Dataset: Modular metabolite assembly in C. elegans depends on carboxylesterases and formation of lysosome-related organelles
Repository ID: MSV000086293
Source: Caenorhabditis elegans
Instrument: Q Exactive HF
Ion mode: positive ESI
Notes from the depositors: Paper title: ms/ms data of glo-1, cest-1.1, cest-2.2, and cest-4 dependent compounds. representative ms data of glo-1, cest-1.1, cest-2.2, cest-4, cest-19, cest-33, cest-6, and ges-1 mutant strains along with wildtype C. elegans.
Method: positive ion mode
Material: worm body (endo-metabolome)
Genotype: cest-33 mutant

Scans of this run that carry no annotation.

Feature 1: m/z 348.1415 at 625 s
84.0795(0.028) 86.0951(0.071) 91.0516(0.022) 97.0241(0.030) 106.0241(0.137) 120.0418(0.038) 120.0782(0.021) 124.0375(0.086) 124.9981(0.027) 127.0347(0.091) 136.0618(0.200) 136.0757(0.066) 184.0732(0.092) 202.0839(0.023) 212.0681(0.033) 218.0813(0.030) 226.1057(0.021) 244.0944(1.000) 250.0708(0.023) 305.1488(0.107) 310.1987(0.036) 348.1410(0.762)

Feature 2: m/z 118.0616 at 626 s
53.0390(0.089) 58.0655(0.931) 59.0733(1.000) 62.0742(0.045) 72.0809(0.087) 91.0515(0.046) 95.0457(0.052) 100.1077(0.128) 118.0616(0.432)

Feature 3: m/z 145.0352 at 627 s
62.9293(0.126) 69.0700(0.039) 78.9970(0.070) 84.9584(0.069) 86.0952(0.078) 97.0033(0.072) 99.0397(0.024) 103.9503(0.022) 104.0033(0.028) 117.0663(0.025) 121.9635(0.285) 122.0165(1.000) 128.1051(0.035) 140.0298(0.028) 145.0352(0.059)

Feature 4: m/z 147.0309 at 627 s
64.9275(0.032) 73.0285(0.023) 91.0516(0.078) 97.0033(0.041) 105.0653(0.058) 119.0659(0.036) 119.0830(0.090) 122.0166(0.036) 123.9626(0.114) 124.0132(1.000) 142.0256(0.083) 147.0309(0.129)

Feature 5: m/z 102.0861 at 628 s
56.0499(0.016) 56.9651(0.252) 57.0702(0.011) 58.0655(0.208) 59.0733(0.008) 60.0447(0.022) 60.0811(0.005) 60.9579(0.005) 70.0127(0.025) 72.0809(0.006) 74.0602(0.043) 74.0965(0.032) 78.9970(0.006) 79.0179(0.146) 84.0796(0.010) 85.0271(0.014) 87.0660(0.067) 88.0212(0.074) 97.0033(0.008) 102.0861(1.000)

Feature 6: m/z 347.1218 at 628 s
80.9473(0.060) 84.0796(0.021) 86.0952(0.044) 104.1016(0.021) 105.0289(0.029) 118.0828(0.027) 184.0733(0.074) 243.0877(0.034) 244.0954(0.077) 315.0951(1.000) 329.1937(0.029) 347.1208(0.058)

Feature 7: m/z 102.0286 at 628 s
56.0498(0.070) 56.9651(1.000) 58.0655(0.842) 59.0733(0.027) 60.0447(0.110) 60.9580(0.042) 70.0127(0.143) 72.0809(0.040) 74.0601(0.219) 74.0965(0.150) 79.0178(0.607) 84.0431(0.023) 84.0796(0.054) 85.0271(0.050) 87.0659(0.316) 88.0212(0.295) 97.0033(0.055)

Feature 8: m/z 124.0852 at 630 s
53.0390(0.011) 68.0497(0.088) 78.0339(0.012) 80.0495(0.134) 81.0693(0.010) 82.0645(0.011) 82.0727(0.017) 83.0598(0.099) 96.0408(0.256) 96.0772(0.045) 96.0853(0.014) 106.0604(0.011) 107.0557(0.015) 112.0352(0.194) 124.0851(1.000)

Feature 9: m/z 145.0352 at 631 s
60.9868(0.024) 62.9293(0.080) 78.9970(0.036) 84.9585(0.039) 86.0588(0.024) 86.0952(0.103) 93.0334(0.021) 97.0034(0.077) 103.9502(0.027) 105.0653(0.025) 117.0664(0.035) 121.9636(0.263) 122.0166(1.000) 128.1051(0.042) 140.0296(0.023) 145.0353(0.073)

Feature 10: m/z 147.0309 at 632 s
64.9275(0.041) 78.9970(0.025) 91.0516(0.085) 97.0033(0.035) 105.0652(0.051) 119.0660(0.034) 119.0830(0.059) 122.0166(0.034) 123.9626(0.107) 124.0132(1.000) 142.0256(0.082) 147.0310(0.141)

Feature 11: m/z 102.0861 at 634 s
56.0499(0.017) 56.9652(0.274) 57.0702(0.009) 58.0655(0.212) 60.0447(0.027) 60.0811(0.011) 60.9580(0.007) 70.0127(0.042) 72.0445(0.006) 72.0809(0.007) 74.0602(0.053) 74.0966(0.041) 79.0179(0.157) 84.0796(0.013) 85.0272(0.013) 87.0660(0.071) 88.0212(0.075) 97.0033(0.015) 102.0861(1.000)

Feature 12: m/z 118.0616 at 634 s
53.0390(0.081) 58.0655(0.950) 59.0733(1.000) 62.0740(0.052) 72.0809(0.078) 76.9330(0.037) 91.0516(0.057) 95.0457(0.080) 100.1077(0.129) 118.0617(0.567)

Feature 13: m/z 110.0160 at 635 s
65.0388(0.021) 67.0545(0.035) 68.0578(0.050) 72.9373(0.023) 77.9988(0.156) 82.0645(0.085) 82.0727(0.036) 87.0022(1.000) 92.0467(0.028) 96.0057(0.114) 104.9987(0.025)

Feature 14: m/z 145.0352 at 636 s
60.9868(0.032) 62.9293(0.114) 78.9971(0.043) 84.9585(0.094) 86.0951(0.090) 91.0515(0.020) 93.0332(0.025) 97.0033(0.056) 104.0034(0.028) 105.0653(0.025) 113.8816(0.022) 117.0666(0.025) 121.9635(0.245) 122.0165(1.000) 128.1050(0.036) 145.0352(0.065)

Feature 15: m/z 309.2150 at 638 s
57.0338(0.027) 59.0495(0.379) 67.0544(0.010) 70.0653(0.018) 72.0809(0.008) 81.0693(0.011) 84.0796(0.018) 86.0952(0.015) 90.9740(0.013) 95.0821(0.008) 100.0713(0.008) 117.0876(0.054) 119.0465(0.010) 120.0418(0.020) 121.0622(0.011) 175.1329(0.009) 184.0733(0.013) 247.0868(0.009) 251.1257(0.012) 277.0754(0.009) 281.1285(0.033) 291.1128(0.012) 291.1571(0.008) 309.2149(1.000)

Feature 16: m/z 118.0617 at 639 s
53.0390(0.076) 58.0655(0.880) 59.0733(1.000) 62.0739(0.049) 72.0809(0.092) 76.9330(0.027) 91.0515(0.041) 95.0456(0.042) 100.1077(0.098) 118.0617(0.392)

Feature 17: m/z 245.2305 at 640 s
55.0546(0.054) 56.0579(0.016) 58.0655(0.027) 70.0653(0.048) 83.0485(0.023) 83.0849(0.014) 98.0557(0.017) 114.1244(0.032) 115.1277(0.021) 116.1400(0.018) 117.1432(0.016) 120.0781(0.057) 128.1415(0.018) 129.1448(0.026) 154.0736(0.014) 181.0970(0.029) 198.2216(0.058) 199.2249(0.640) 218.0964(0.026) 245.2304(1.000)

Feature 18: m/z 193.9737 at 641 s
58.0655(0.235) 107.0444(0.076) 135.0430(1.000)

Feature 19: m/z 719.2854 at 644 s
86.0952(0.047) 142.0475(0.181) 158.0437(0.163) 168.0267(0.034) 184.0733(0.061) 303.0811(0.058) 439.1938(0.139) 574.2480(0.442) 600.2272(1.000)

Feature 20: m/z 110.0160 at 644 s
67.0545(0.041) 68.0578(0.046) 77.9988(0.160) 82.0645(0.090) 82.0727(0.034) 87.0021(1.000) 92.0467(0.035) 96.0057(0.091)

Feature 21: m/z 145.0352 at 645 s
60.9868(0.027) 62.9293(0.148) 67.0699(0.020) 78.9970(0.071) 84.9585(0.054) 86.0951(0.127) 97.0033(0.099) 99.0396(0.023) 103.9502(0.042) 104.0034(0.029) 105.0652(0.036) 115.0509(0.025) 117.0665(0.035) 121.9635(0.331) 122.0165(1.000) 128.1052(0.041) 140.0298(0.057) 145.0352(0.082)

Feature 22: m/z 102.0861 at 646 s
56.0498(0.014) 56.9651(0.268) 57.0702(0.013) 58.0655(0.216) 59.0733(0.006) 60.0447(0.019) 60.0811(0.007) 60.9580(0.009) 70.0127(0.041) 72.0445(0.009) 72.0809(0.009) 74.0601(0.050) 74.0965(0.035) 79.0179(0.154) 84.0796(0.013) 85.0272(0.011) 87.0660(0.075) 88.0212(0.078) 97.0033(0.008) 102.0861(1.000)

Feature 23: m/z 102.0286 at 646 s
56.0498(0.055) 56.9651(1.000) 57.0702(0.039) 58.0655(0.853) 59.0733(0.032) 60.0447(0.088) 60.0811(0.029) 60.9579(0.027) 70.0127(0.174) 72.0809(0.025) 74.0601(0.218) 74.0965(0.150) 79.0179(0.667) 84.0432(0.026) 84.0795(0.063) 85.0271(0.048) 87.0660(0.320) 88.0212(0.262) 97.0034(0.025)

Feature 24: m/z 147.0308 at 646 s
64.9275(0.037) 91.0515(0.061) 97.0033(0.025) 103.0489(0.030) 105.0653(0.029) 119.0830(0.063) 122.0165(0.027) 123.9626(0.144) 124.0131(1.000) 129.0680(0.023) 142.0256(0.093) 147.0309(0.172)

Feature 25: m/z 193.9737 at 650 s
58.0655(0.253) 107.0444(0.084) 135.0431(1.000)

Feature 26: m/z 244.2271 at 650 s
55.0546(0.105) 58.0655(0.084) 83.0849(0.060) 90.9740(0.045) 100.0713(0.037) 100.1077(0.025) 102.0497(0.014) 107.9620(0.151) 114.1244(0.033) 116.1400(0.044) 128.1414(0.098) 130.0641(0.016) 156.0809(0.048) 170.0599(0.014) 173.0905(0.015) 184.0757(0.059) 198.2216(0.647) 217.0801(0.013) 226.1798(0.013) 244.2271(1.000)

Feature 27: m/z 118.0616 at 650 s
53.0390(0.081) 58.0655(0.871) 59.0733(1.000) 62.0745(0.033) 72.0809(0.079) 91.0515(0.051) 95.0457(0.039) 100.1077(0.109) 105.0402(0.032) 118.0617(0.390)

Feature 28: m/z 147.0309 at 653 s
64.9275(0.037) 91.0515(0.067) 97.0034(0.026) 105.0653(0.047) 119.0660(0.031) 119.0830(0.049) 123.9625(0.124) 124.0131(1.000) 142.0255(0.094) 147.0309(0.149)

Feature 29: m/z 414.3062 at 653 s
57.0338(0.030) 59.0495(0.293) 64.9776(0.040) 70.0653(0.025) 72.0809(0.041) 80.9472(0.034) 81.0693(0.020) 84.0795(0.029) 85.0635(0.023) 86.0951(0.120) 87.0421(0.086) 89.0577(1.000) 90.9740(0.055) 103.0700(0.045) 104.1016(0.022) 117.0876(0.047) 124.9980(0.034) 129.0891(0.028) 130.0853(0.027) 147.1015(0.366) 184.0733(0.214) 205.1434(0.111) 214.1802(0.022) 220.9345(0.030) 252.1017(0.027) 263.1852(0.022)

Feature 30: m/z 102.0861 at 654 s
56.0499(0.011) 56.9651(0.230) 57.0702(0.010) 58.0655(0.209) 59.0733(0.008) 60.0447(0.023) 60.0811(0.009) 60.9580(0.010) 70.0128(0.044) 72.0810(0.006) 74.0601(0.047) 74.0965(0.037) 79.0179(0.130) 84.0796(0.014) 85.0272(0.009) 87.0660(0.073) 88.0212(0.071) 97.0034(0.008) 102.0861(1.000)

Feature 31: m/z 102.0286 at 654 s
56.0499(0.070) 56.9651(1.000) 57.0702(0.057) 58.0655(0.828) 59.0733(0.028) 60.0447(0.086) 60.0811(0.025) 70.0127(0.174) 72.0809(0.030) 74.0601(0.205) 74.0965(0.166) 79.0179(0.537) 82.0645(0.024) 84.0432(0.033) 84.0795(0.040) 85.0272(0.056) 87.0660(0.284) 88.0212(0.280) 97.0033(0.027)

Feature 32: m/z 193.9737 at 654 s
58.0655(0.238) 107.0444(0.078) 135.0430(1.000)

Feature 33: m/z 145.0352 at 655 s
60.9868(0.030) 62.9294(0.087) 72.0446(0.023) 78.9971(0.033) 84.9585(0.039) 86.0952(0.076) 93.0333(0.032) 97.0034(0.066) 104.0036(0.030) 105.0654(0.021) 115.0509(0.020) 117.0665(0.033) 121.9635(0.325) 122.0166(1.000) 128.1051(0.056) 140.0300(0.021) 145.0352(0.091)

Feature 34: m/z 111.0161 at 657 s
53.0390(0.028) 55.0182(0.089) 55.0546(0.185) 67.0544(0.032) 68.0496(0.028) 69.0337(0.056) 69.0701(0.096) 70.0654(0.023) 81.0693(0.033) 83.0485(0.098) 83.0598(0.034) 83.0849(0.026) 88.0023(1.000) 91.0516(0.065) 93.0414(0.032) 93.0665(0.240) 97.0053(0.465) 106.0102(0.043)

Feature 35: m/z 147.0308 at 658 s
64.9275(0.047) 91.0516(0.065) 97.0034(0.029) 105.0654(0.054) 119.0830(0.052) 122.0166(0.033) 123.9626(0.138) 124.0132(1.000) 142.0255(0.104) 147.0309(0.161)

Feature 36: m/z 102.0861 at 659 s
56.0498(0.018) 56.9651(0.276) 57.0702(0.010) 58.0655(0.226) 59.0733(0.008) 60.0447(0.026) 60.9580(0.010) 70.0127(0.034) 72.0446(0.006) 72.0809(0.009) 74.0602(0.052) 74.0965(0.037) 79.0179(0.135) 84.0796(0.017) 85.0272(0.011) 87.0660(0.081) 88.0212(0.069) 97.0033(0.010) 102.0861(1.000)

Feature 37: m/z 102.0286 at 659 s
56.0499(0.037) 56.9651(1.000) 57.0702(0.033) 58.0655(0.788) 59.0732(0.025) 60.0447(0.093) 60.0811(0.037) 60.9580(0.034) 70.0127(0.147) 72.0445(0.023) 72.0809(0.037) 74.0601(0.230) 74.0965(0.149) 78.9970(0.030) 79.0179(0.586) 84.0432(0.026) 84.0795(0.058) 85.0272(0.052) 87.0660(0.317) 88.0212(0.278) 97.0033(0.035)

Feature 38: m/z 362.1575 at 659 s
55.0546(0.012) 60.0811(0.010) 69.0336(0.012) 69.0700(0.012) 70.0652(0.013) 71.0731(0.015) 72.0809(0.029) 79.0542(0.011) 81.0693(0.019) 84.0795(0.023) 86.0952(0.177) 90.9740(0.058) 91.0516(0.015) 92.0468(0.017) 98.9798(0.012) 109.0220(0.029) 120.0418(0.328) 120.0781(0.021) 121.0621(0.015) 124.9980(0.024) 138.0550(0.020) 158.9639(0.021) 184.0734(0.140) 202.0838(0.162) 219.0916(0.024) 247.0866(0.028) 250.0738(0.010) 275.0814(0.020) 288.1206(0.416) 303.1151(0.405) 306.1233(0.015) 312.1201(0.031) 334.1186(0.033) 344.1030(0.013) 344.1416(0.027) 362.1572(1.000)

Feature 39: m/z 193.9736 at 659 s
58.0655(0.260) 107.0444(0.083) 135.0430(1.000)

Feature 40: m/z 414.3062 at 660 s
57.0338(0.033) 59.0495(0.205) 64.9776(0.025) 70.0653(0.023) 85.0636(0.022) 86.0951(0.063) 87.0422(0.085) 89.0577(1.000) 90.9740(0.026) 103.0701(0.037) 124.9980(0.022) 129.0891(0.036) 130.0853(0.024) 147.1015(0.356) 184.0733(0.139) 205.1434(0.097) 220.9345(0.022)
